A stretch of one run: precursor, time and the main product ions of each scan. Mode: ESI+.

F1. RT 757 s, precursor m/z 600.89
Product m/z	rel. int.
599.32	15
498.90	23
465.37	15
436.85	17
431.92	18
430.91	34
394.89	17
362.98	23
362.93	51
338.96	16
294.94	30
272.00	14
270.98	16
268.93	18
265.11	17
242.92	14
226.95	100
158.97	38

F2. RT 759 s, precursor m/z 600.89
Product m/z	rel. int.
600.51	12
581.31	18
567.88	14
566.89	14
510.98	12
502.91	15
498.92	17
465.22	17
430.92	57
397.10	15
362.93	48
336.94	19
281.10	13
268.92	13
226.95	100
216.92	13
200.96	16
158.97	19

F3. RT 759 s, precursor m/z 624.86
Product m/z	rel. int.
557.33	23
554.37	19
434.90	18
421.16	20
420.89	54
404.92	18
362.93	35
354.90	19
352.90	58
351.22	20
294.94	19
284.92	20
270.98	28
226.95	100
216.92	28
207.10	21
158.96	36
135.01	18

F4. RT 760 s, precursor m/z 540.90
Product m/z	rel. int.
540.86	13
539.30	15
538.60	14
454.33	21
336.93	13
335.17	14
335.00	13
270.98	15
266.96	19
265.96	28
216.92	13
201.95	16
200.95	100
174.96	16
169.05	18
158.97	38
135.00	33
129.99	62

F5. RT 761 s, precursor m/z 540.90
Product m/z	rel. int.
539.39	11
539.26	11
538.34	11
465.27	15
430.93	11
404.91	16
385.19	13
366.90	24
362.92	14
336.93	34
271.98	10
270.98	35
265.96	27
226.95	35
200.95	100
200.03	11
158.96	13
135.01	13

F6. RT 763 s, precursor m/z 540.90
Product m/z	rel. int.
539.36	12
539.29	13
362.93	11
314.20	10
282.31	12
269.96	12
266.97	11
265.96	11
242.94	13
226.95	29
201.96	17
200.95	100
158.96	17
135.00	10
132.98	10
130.98	13
129.99	11
90.97	10

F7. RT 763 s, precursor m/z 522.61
Product m/z	rel. int.
522.66	12
522.60	100
520.37	9
489.34	9
430.90	9
388.18	11
366.91	9
344.87	10
298.92	9
284.09	10
251.12	8
227.96	12
226.95	30
226.73	11
211.07	9
200.95	8
172.11	11
158.97	9

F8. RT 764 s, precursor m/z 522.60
Product m/z	rel. int.
522.60	100
459.81	7
457.33	7
405.18	7
388.86	9
343.13	7
301.14	8
298.34	8
270.97	9
270.32	7
263.12	8
236.16	8
236.10	8
230.93	8
200.96	8
185.98	9
161.02	7
135.01	8

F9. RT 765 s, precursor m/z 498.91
Product m/z	rel. int.
496.35	3
451.24	5
411.89	3
367.91	4
329.85	4
295.08	3
277.17	4
270.97	4
248.87	4
230.93	4
228.96	3
226.95	82
161.11	3
160.97	4
159.97	6
158.96	100
90.98	10
77.58	4

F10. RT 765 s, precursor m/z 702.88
Product m/z	rel. int.
682.07	3
502.95	3
498.90	3
447.91	3
443.27	2
431.92	3
430.92	12
422.89	3
369.22	3
366.90	3
362.93	30
294.97	4
294.94	11
227.95	5
226.95	100
216.92	3
171.03	2
158.96	11

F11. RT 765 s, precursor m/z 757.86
Product m/z	rel. int.
755.70	21
755.65	19
755.54	17
679.13	19
677.95	17
557.89	16
556.88	17
540.89	28
488.88	44
434.10	16
430.91	34
420.88	40
362.92	48
353.90	16
325.04	20
278.19	19
226.95	100
200.95	17

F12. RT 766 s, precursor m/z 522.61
Product m/z	rel. int.
522.60	100
522.33	7
520.29	7
385.19	7
372.97	8
341.12	7
338.94	7
329.24	9
326.14	7
319.90	7
295.01	8
283.28	6
265.96	6
230.94	7
226.95	18
200.96	14
192.12	7
158.96	11

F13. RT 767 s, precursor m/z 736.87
Product m/z	rel. int.
703.90	16
702.87	21
670.31	20
635.88	15
634.88	32
632.94	20
566.87	21
537.16	21
523.98	17
498.90	19
430.92	50
362.93	55
351.90	16
333.94	18
243.94	20
226.95	100
159.97	17
158.97	16

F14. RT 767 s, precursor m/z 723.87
Product m/z	rel. int.
719.52	15
686.45	16
676.86	16
660.59	17
608.88	31
547.18	15
540.88	15
470.94	15
448.96	21
404.92	17
401.95	17
378.91	15
367.26	19
362.93	17
227.96	16
226.95	100
223.14	17
158.97	37

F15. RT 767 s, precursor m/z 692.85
Product m/z	rel. int.
625.33	15
474.92	14
472.90	21
430.91	28
420.88	15
419.93	15
362.93	37
353.09	16
352.89	14
336.93	18
294.94	25
287.00	14
239.24	18
226.95	100
216.92	27
200.95	28
158.96	37
90.97	14

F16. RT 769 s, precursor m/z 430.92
Product m/z	rel. int.
429.31	5
429.20	4
358.19	5
347.10	5
312.18	4
311.29	4
295.11	5
226.95	32
215.10	6
201.05	6
194.04	4
188.01	6
174.96	4
160.97	7
158.96	100
158.08	7
95.09	5
90.98	17

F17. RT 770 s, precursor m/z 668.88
Product m/z	rel. int.
666.56	16
637.84	19
631.10	16
566.89	20
503.08	17
498.90	27
462.89	18
450.32	16
430.91	34
404.92	17
378.89	18
362.93	38
336.94	16
326.89	16
297.00	19
270.98	17
226.95	100
135.00	24

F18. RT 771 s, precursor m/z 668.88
Product m/z	rel. int.
566.89	14
504.88	13
498.90	26
497.74	14
486.83	10
465.21	17
446.91	11
430.91	41
401.35	12
394.88	9
362.93	31
326.90	12
294.94	11
271.99	13
242.93	11
227.96	26
226.95	100
158.96	22

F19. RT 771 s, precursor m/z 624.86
Product m/z	rel. int.
624.64	17
592.87	15
490.43	16
379.02	19
366.90	14
298.92	18
294.93	14
285.12	15
284.91	17
270.99	22
242.93	16
230.92	17
227.95	15
226.95	100
218.92	28
216.92	74
200.95	21
158.97	30

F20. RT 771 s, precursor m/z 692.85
Product m/z	rel. int.
487.44	9
472.88	8
447.29	11
430.92	8
425.13	9
424.21	10
419.05	9
362.92	16
361.16	11
352.90	18
335.22	9
281.93	8
226.95	100
218.93	10
216.93	25
200.95	19
158.96	18
135.01	11

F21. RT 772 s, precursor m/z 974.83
Product m/z	rel. int.
974.83	15
906.81	15
838.83	14
771.84	14
770.85	27
702.88	34
634.94	14
634.88	54
567.89	22
566.89	85
558.86	14
516.90	14
498.91	43
430.92	98
362.93	29
309.13	15
227.96	13
226.95	100

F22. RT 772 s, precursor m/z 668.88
Product m/z	rel. int.
641.17	16
598.41	17
566.89	17
498.89	29
464.82	14
430.92	50
363.93	13
362.93	44
353.27	15
336.92	16
294.94	23
265.97	13
243.94	13
227.95	15
226.95	100
159.97	13
158.97	39
129.99	15

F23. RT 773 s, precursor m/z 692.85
Product m/z	rel. int.
572.92	13
565.03	15
530.86	16
488.84	12
425.86	13
420.89	12
362.93	21
353.19	13
352.90	29
336.93	33
311.30	13
270.98	13
226.95	100
218.92	13
216.92	25
200.96	26
158.97	25
130.00	12

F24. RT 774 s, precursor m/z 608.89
Product m/z	rel. int.
608.89	11
514.93	11
472.90	22
430.91	17
406.96	12
404.91	63
402.99	11
336.93	100
294.95	21
273.80	11
270.98	17
268.96	14
249.15	12
226.95	41
208.96	11
200.95	54
197.08	11
158.97	31

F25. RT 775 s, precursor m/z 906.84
Product m/z	rel. int.
710.81	10
702.86	21
634.88	19
567.90	14
566.89	41
498.90	68
446.97	9
431.92	15
430.92	100
362.93	96
352.89	9
295.94	15
294.94	14
242.11	10
227.96	17
226.95	62
216.92	9
137.13	9

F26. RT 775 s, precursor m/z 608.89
Product m/z	rel. int.
605.40	10
362.93	9
337.94	10
336.93	25
294.94	10
270.97	11
265.96	22
258.04	10
232.90	10
226.95	45
200.95	100
198.96	10
197.98	14
180.96	9
175.96	10
158.97	9
135.01	14
129.99	10

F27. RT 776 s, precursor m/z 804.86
Product m/z	rel. int.
770.85	31
702.87	22
676.88	17
634.87	18
600.88	23
600.84	15
566.89	22
534.93	16
498.92	27
472.91	14
447.93	15
430.92	41
378.94	14
362.93	31
354.89	15
294.94	18
227.95	18
226.95	100

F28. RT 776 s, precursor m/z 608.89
Product m/z	rel. int.
606.48	6
576.87	6
514.91	5
378.91	6
336.93	21
270.98	13
269.95	6
265.96	10
264.93	6
259.02	6
243.95	11
226.95	10
205.05	7
203.11	6
201.96	6
200.95	100
158.97	11
135.00	10

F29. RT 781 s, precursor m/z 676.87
Product m/z	rel. int.
582.91	12
404.91	21
401.93	12
378.92	13
336.93	81
294.95	14
279.15	13
270.97	19
269.04	12
268.97	13
265.97	18
226.95	68
201.96	14
201.62	14
200.95	100
158.96	25
129.99	13
120.30	11

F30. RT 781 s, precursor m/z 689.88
Product m/z	rel. int.
689.53	29
570.87	22
556.83	22
530.86	22
519.48	29
498.89	28
434.89	23
430.91	49
420.89	82
404.91	39
401.94	29
362.93	33
352.90	28
336.93	35
294.95	27
265.95	34
226.95	100
158.97	42

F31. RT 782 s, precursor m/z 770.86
Product m/z	rel. int.
770.84	4
702.85	5
634.89	7
566.89	6
511.95	5
498.91	10
432.92	5
431.92	8
430.91	56
364.94	10
363.93	8
363.14	5
362.93	81
294.94	40
227.96	9
226.95	100
200.96	7
158.96	34

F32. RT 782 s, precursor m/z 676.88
Product m/z	rel. int.
612.87	11
582.85	10
448.95	9
362.92	15
339.93	9
338.96	9
336.93	42
301.20	9
294.94	12
270.98	26
268.94	15
265.96	13
242.93	9
226.95	85
200.95	100
158.96	10
135.00	10
129.99	12

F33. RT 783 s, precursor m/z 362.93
Product m/z	rel. int.
363.25	38
363.19	8
361.18	8
249.10	6
240.05	9
232.05	8
230.06	34
226.95	28
216.05	7
159.97	10
158.96	100
158.82	7
149.12	7
148.11	6
123.10	9
91.99	10
90.98	37
52.30	10

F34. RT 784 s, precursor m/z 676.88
Product m/z	rel. int.
642.42	12
584.91	12
566.89	31
540.89	13
498.89	13
472.90	68
469.92	14
404.92	73
402.96	12
362.93	12
353.91	12
341.12	12
336.93	100
265.96	21
263.12	13
242.92	15
226.95	63
200.95	39

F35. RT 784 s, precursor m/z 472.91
Product m/z	rel. int.
471.32	28
471.26	18
470.76	22
424.33	21
335.24	22
332.88	21
244.97	24
234.19	20
227.96	19
226.95	24
200.95	100
197.97	17
158.96	16
143.10	17
136.00	22
132.99	18
132.97	20
129.99	27

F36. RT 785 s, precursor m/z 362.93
Product m/z	rel. int.
363.25	36
361.27	9
249.15	12
242.05	13
240.05	26
232.06	34
231.08	14
230.06	67
227.95	12
226.95	42
217.03	12
161.45	10
159.00	11
158.96	100
149.11	13
109.08	12
91.98	9
90.98	20

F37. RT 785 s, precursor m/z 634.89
Product m/z	rel. int.
632.45	1
519.42	1
498.90	2
430.91	3
364.93	1
363.93	1
362.93	13
337.21	1
294.94	6
249.10	1
228.96	1
227.96	9
226.95	100
190.92	1
180.43	1
176.97	1
159.96	1
158.97	19

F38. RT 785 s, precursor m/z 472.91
Product m/z	rel. int.
471.34	16
456.39	13
378.92	12
375.22	13
262.90	11
242.94	11
226.95	11
220.90	16
202.06	13
200.95	100
200.24	13
199.00	16
197.07	14
174.96	15
135.00	26
132.97	19
129.99	12
107.97	19

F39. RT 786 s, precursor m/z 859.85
Product m/z	rel. int.
838.87	19
777.83	10
770.87	14
720.86	9
698.83	10
676.88	13
608.88	10
582.88	13
498.92	12
472.98	9
430.92	28
404.92	9
362.93	27
294.94	16
226.95	100
200.95	23
158.96	9
106.95	11

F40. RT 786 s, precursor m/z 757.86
Product m/z	rel. int.
744.86	21
608.88	23
566.90	20
556.86	28
541.90	16
540.89	23
498.90	22
472.90	18
434.91	16
430.92	33
420.88	20
362.92	62
336.93	17
294.93	23
226.95	100
216.93	17
200.95	20
158.96	19

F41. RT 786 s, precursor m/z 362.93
Product m/z	rel. int.
363.25	20
361.36	6
360.26	9
244.97	6
243.07	6
242.06	8
240.06	13
236.32	6
232.06	7
231.07	6
230.06	15
226.95	30
225.04	6
217.04	8
204.02	6
199.88	6
158.97	100
90.98	25

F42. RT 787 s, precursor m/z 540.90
Product m/z	rel. int.
481.24	5
432.36	5
404.91	5
378.93	5
336.93	5
311.18	5
298.93	5
265.11	6
242.94	11
227.95	10
226.95	10
202.69	5
201.95	7
200.95	100
200.92	7
158.97	14
96.92	6
90.98	6

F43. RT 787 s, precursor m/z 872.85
Product m/z	rel. int.
839.84	8
838.84	11
770.86	11
702.86	13
634.89	13
598.85	10
566.89	10
515.88	9
498.91	19
432.92	10
430.92	29
404.91	8
362.92	19
294.94	11
226.95	100
216.92	7
176.75	7
158.97	24

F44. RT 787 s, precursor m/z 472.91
Product m/z	rel. int.
473.30	17
473.21	17
470.75	15
350.87	14
301.13	19
267.13	24
253.10	19
244.95	14
242.94	21
226.95	29
222.91	15
209.08	24
202.96	14
201.95	18
200.96	100
158.96	19
135.01	32
129.99	18

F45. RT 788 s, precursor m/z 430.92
Product m/z	rel. int.
429.18	2
333.92	2
312.30	2
311.29	2
309.14	2
227.95	2
226.95	32
213.07	2
197.08	2
196.10	3
161.17	2
160.96	2
159.97	2
159.46	2
158.96	100
158.93	3
138.10	2
90.98	12

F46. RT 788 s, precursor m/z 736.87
Product m/z	rel. int.
702.85	24
634.88	21
566.89	37
499.90	13
498.90	21
430.92	55
381.30	15
376.32	13
362.93	45
336.94	10
296.94	9
294.94	26
242.93	9
228.95	11
227.95	14
226.95	100
158.96	38
106.95	10

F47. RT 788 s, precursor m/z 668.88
Product m/z	rel. int.
634.88	27
568.88	6
566.89	24
499.91	6
498.90	26
486.06	6
465.86	6
464.87	7
438.19	6
432.92	9
431.92	8
430.91	50
362.93	53
336.93	11
294.94	19
227.96	13
226.95	100
158.97	25

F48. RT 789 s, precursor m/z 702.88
Product m/z	rel. int.
586.85	2
498.90	2
434.89	2
430.91	16
427.88	1
363.93	4
362.93	25
362.23	1
294.94	10
244.96	1
229.36	1
228.96	2
227.95	6
227.00	2
226.95	100
159.97	2
158.96	11
90.98	2

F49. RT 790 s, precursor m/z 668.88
Product m/z	rel. int.
638.87	9
634.89	10
631.88	8
566.89	28
498.90	19
488.86	8
462.88	8
432.92	9
431.92	9
430.91	71
376.88	7
362.93	52
345.15	7
294.94	7
227.95	11
226.95	100
158.96	29
140.96	9

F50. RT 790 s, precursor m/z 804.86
Product m/z	rel. int.
770.85	18
703.86	11
702.85	10
669.82	10
634.89	16
634.88	13
600.84	10
566.88	24
498.89	14
467.22	8
456.93	8
430.91	25
362.93	20
294.94	15
270.99	9
227.96	9
226.95	100
158.96	20

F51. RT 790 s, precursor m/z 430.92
Product m/z	rel. int.
428.72	3
311.29	3
311.09	4
295.09	3
286.87	3
271.12	3
227.96	6
226.95	54
203.05	4
200.96	3
175.03	4
160.97	3
160.92	3
159.97	4
159.22	3
158.96	100
90.98	19
55.40	3

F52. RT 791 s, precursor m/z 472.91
Product m/z	rel. int.
473.16	11
385.19	9
310.93	22
304.91	9
270.97	11
264.88	8
240.96	9
240.91	8
226.95	18
220.93	8
209.06	8
202.06	10
200.95	100
159.98	10
158.96	36
135.00	10
106.95	10
55.13	9

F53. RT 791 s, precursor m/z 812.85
Product m/z	rel. int.
757.56	12
676.85	14
655.87	13
541.90	20
540.89	22
536.59	12
472.90	53
430.91	27
404.92	53
362.93	13
337.92	12
336.93	85
317.05	17
242.91	12
226.95	100
200.95	39
160.97	13
158.97	31

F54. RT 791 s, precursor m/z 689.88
Product m/z	rel. int.
676.87	23
564.84	19
540.89	22
498.92	21
472.91	20
430.92	37
424.90	17
420.90	20
416.87	22
409.92	17
404.92	28
398.90	20
362.93	59
336.93	17
226.95	100
200.95	30
158.96	57
135.00	19

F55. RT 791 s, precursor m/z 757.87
Product m/z	rel. int.
744.82	21
660.82	22
636.88	19
620.84	21
609.87	21
608.87	21
566.88	37
554.87	25
534.89	20
498.90	24
486.86	21
472.90	31
430.91	41
420.87	22
417.64	21
362.93	32
226.95	100
158.96	38

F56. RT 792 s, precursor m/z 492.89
Product m/z	rel. int.
435.86	10
414.86	12
396.82	13
394.87	12
362.89	9
350.90	9
346.90	10
322.93	13
312.89	9
310.87	10
289.93	14
288.92	41
277.13	9
242.92	11
226.94	9
220.94	100
158.96	46
108.95	11

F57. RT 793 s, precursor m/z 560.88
Product m/z	rel. int.
490.77	9
422.90	11
404.92	16
382.89	9
366.87	10
358.88	9
350.90	16
343.13	8
289.93	10
288.92	100
270.97	9
226.95	19
221.94	20
220.94	64
216.92	13
172.09	10
158.97	29
78.03	12

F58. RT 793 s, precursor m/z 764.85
Product m/z	rel. int.
713.58	15
603.83	16
492.88	20
430.92	22
424.90	62
421.91	15
356.91	18
350.89	20
310.91	17
306.94	19
289.92	25
288.92	100
226.95	59
220.94	15
216.92	15
200.95	16
160.97	21
158.96	38

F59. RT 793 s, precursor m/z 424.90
Product m/z	rel. int.
425.21	11
386.87	11
354.87	13
331.21	10
310.89	9
308.89	12
288.92	10
246.91	15
242.92	14
240.88	11
236.92	13
223.91	14
220.93	100
186.93	11
158.97	18
152.96	16
135.05	11
90.98	16

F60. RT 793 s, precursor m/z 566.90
Product m/z	rel. int.
565.32	9
546.81	9
515.82	8
502.87	7
470.85	7
460.88	9
455.21	8
443.81	7
382.87	8
360.89	6
294.94	8
288.93	14
279.09	7
265.89	7
226.95	100
173.79	7
159.97	6
158.97	41

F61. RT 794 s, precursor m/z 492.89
Product m/z	rel. int.
491.33	15
452.82	14
442.90	14
372.86	17
362.88	15
348.87	15
321.89	14
294.92	14
288.92	55
238.94	36
232.93	14
226.96	15
221.94	16
220.94	100
218.91	24
214.92	14
207.07	20
158.97	14

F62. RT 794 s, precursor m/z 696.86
Product m/z	rel. int.
676.84	11
560.99	11
462.85	10
458.86	10
424.90	27
356.91	30
336.93	11
306.94	14
294.11	10
291.94	12
290.91	12
288.92	100
226.95	18
220.93	14
218.93	12
216.94	11
159.97	11
158.96	34

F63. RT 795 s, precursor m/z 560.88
Product m/z	rel. int.
470.78	14
464.85	15
462.85	14
446.79	15
440.82	20
399.85	15
395.82	15
379.07	15
330.41	18
308.91	16
294.86	15
288.92	100
268.94	14
262.93	16
255.24	14
226.95	15
220.94	43
48.72	14

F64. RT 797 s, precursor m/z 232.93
Product m/z	rel. int.
218.92	13
216.92	12
212.91	15
196.94	14
178.97	12
176.94	14
169.90	12
168.94	16
158.93	100
151.86	17
146.93	13
142.93	16
140.92	47
132.93	13
131.06	11
128.99	13
114.94	19
112.92	45

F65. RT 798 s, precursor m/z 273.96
Product m/z	rel. int.
252.95	25
251.93	16
250.94	56
232.93	94
222.94	22
217.93	15
216.92	20
214.92	100
212.95	35
210.92	15
204.93	24
198.91	25
194.94	41
188.92	17
186.92	54
176.94	34
158.93	51
140.92	34

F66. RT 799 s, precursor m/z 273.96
Product m/z	rel. int.
252.95	24
250.94	18
230.96	18
216.93	21
214.42	19
204.93	25
193.93	21
186.93	21
177.91	18
176.94	38
175.91	17
158.93	100
140.92	29
134.92	19
130.02	19
126.99	18
114.92	19
112.92	27

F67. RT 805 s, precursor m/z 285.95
Product m/z	rel. int.
280.94	37
268.25	23
263.93	27
262.93	100
261.91	33
258.94	22
250.94	23
246.95	26
244.92	29
233.90	22
230.00	24
228.90	29
221.92	38
214.90	24
204.92	24
192.97	21
184.94	20
162.92	22

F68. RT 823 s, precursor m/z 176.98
Product m/z	rel. int.
176.98	95
174.98	24
163.96	14
160.97	12
159.97	25
158.97	100
157.96	21
156.97	24
154.99	15
153.45	14
140.96	92
138.96	37
134.94	14
132.08	14
122.95	80
120.95	33
119.97	14
100.96	14

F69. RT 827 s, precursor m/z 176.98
Product m/z	rel. int.
176.98	78
174.98	26
172.98	14
168.97	38
158.97	80
156.97	47
153.97	18
152.95	13
150.96	33
147.09	13
141.96	13
140.96	100
139.98	15
138.96	21
124.97	14
122.95	88
120.95	42
101.95	16

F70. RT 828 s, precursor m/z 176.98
Product m/z	rel. int.
176.98	87
174.98	31
171.98	15
168.92	12
160.91	13
159.09	13
158.97	100
156.98	17
150.96	21
142.96	16
141.97	15
140.96	97
138.96	26
131.06	12
122.95	56
121.95	13
120.95	13
103.95	12

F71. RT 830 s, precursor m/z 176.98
Product m/z	rel. int.
176.98	100
174.98	24
160.97	14
159.97	10
158.97	37
157.98	11
156.96	9
152.96	8
150.96	35
148.94	10
140.96	89
139.95	18
138.96	11
134.95	12
122.95	28
120.95	16
118.45	10
116.93	8

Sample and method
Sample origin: Acropora yongei
Mass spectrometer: maXis
Study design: Acropora yongei corals were examined for changes in platelet-activating factor (PAF) and related lipids under tissue growth, shading versus higher UV light, and competitive interactions.
Sample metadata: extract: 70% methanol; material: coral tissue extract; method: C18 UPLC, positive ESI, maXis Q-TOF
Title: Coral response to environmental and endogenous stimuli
